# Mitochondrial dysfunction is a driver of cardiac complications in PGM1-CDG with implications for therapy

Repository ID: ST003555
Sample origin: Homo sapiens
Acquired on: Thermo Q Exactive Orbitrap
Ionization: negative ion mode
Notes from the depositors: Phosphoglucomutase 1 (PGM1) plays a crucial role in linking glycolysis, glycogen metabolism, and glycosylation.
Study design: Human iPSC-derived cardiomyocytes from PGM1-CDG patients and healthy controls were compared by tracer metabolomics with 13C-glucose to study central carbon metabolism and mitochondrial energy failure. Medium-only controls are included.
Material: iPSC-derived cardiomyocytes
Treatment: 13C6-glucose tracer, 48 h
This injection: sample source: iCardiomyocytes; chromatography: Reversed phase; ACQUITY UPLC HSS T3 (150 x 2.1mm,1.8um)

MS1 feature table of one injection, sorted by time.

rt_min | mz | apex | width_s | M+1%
30.30 | 284.222 | 5.7e6 | 11 | 17
30.31 | 431.312 | 1.3e6 | 13 | 24
30.31 | 351.253 | 5.7e5 | 13 | -
30.31 | 416.301 | 1.9e6 | 20 | 24
30.31 | 406.296 | 6.7e5 | 17 | -
30.32 | 391.273 | 1.2e6 | 23 | -
30.33 | 114.092 | 2.2e6 | 22 | -
30.34 | 428.349 | 4.2e6 | 10 | 26
30.34 | 368.327 | 1.9e6 | 11 | 24
30.35 | 196.171 | 2.1e6 | 16 | 13
30.35 | 481.401 | 6.6e5 | 18 | 33
30.37 | 468.381 | 7.2e5 | 12 | 25
30.38 | 408.359 | 6.0e5 | 12 | 28
30.39 | 354.264 | 5.2e6 | 12 | 20
30.40 | 417.333 | 1.1e6 | 19 | 27
30.40 | 397.307 | 1.1e6 | 22 | -
30.44 | 401.302 | 1.3e6 | 57 | -
30.45 | 415.317 | 1.2e7 | 24 | 23
30.46 | 158.119 | 1.3e7 | 38 | 9
30.46 | 227.213 | 7.0e6 | 14 | 15
30.46 | 304.227 | 1.1e6 | 17 | 25
30.46 | 471.380 | 6.4e5 | 27 | -
30.47 | 427.317 | 5.1e6 | 14 | 25
30.47 | 139.076 | 1.1e6 | 16 | -
30.47 | 403.273 | 9.0e5 | 14 | -
30.50 | 496.412 | 2.7e6 | 13 | 34
30.51 | 413.374 | 4.5e6 | 13 | 25
30.51 | 248.202 | 2.3e6 | 11 | 17
30.52 | 240.233 | 8.4e5 | 10 | -
30.54 | 272.223 | 1.1e6 | 10 | 16
30.55 | 251.201 | 2.6e6 | 12 | 16
30.55 | 403.296 | 1.1e6 | 12 | 25
30.56 | 331.266 | 5.4e6 | 58 | 18
30.56 | 463.317 | 2.0e6 | 12 | 28
30.56 | 335.269 | 1.1e6 | 12 | 25
30.56 | 434.302 | 6.2e5 | 16 | 26
30.57 | 234.975 | 5.9e5 | 61 | -
30.57 | 340.284 | 5.2e5 | 10 | -
30.58 | 469.365 | 1.6e6 | 19 | -
30.58 | 501.354 | 1.1e6 | 13 | 22
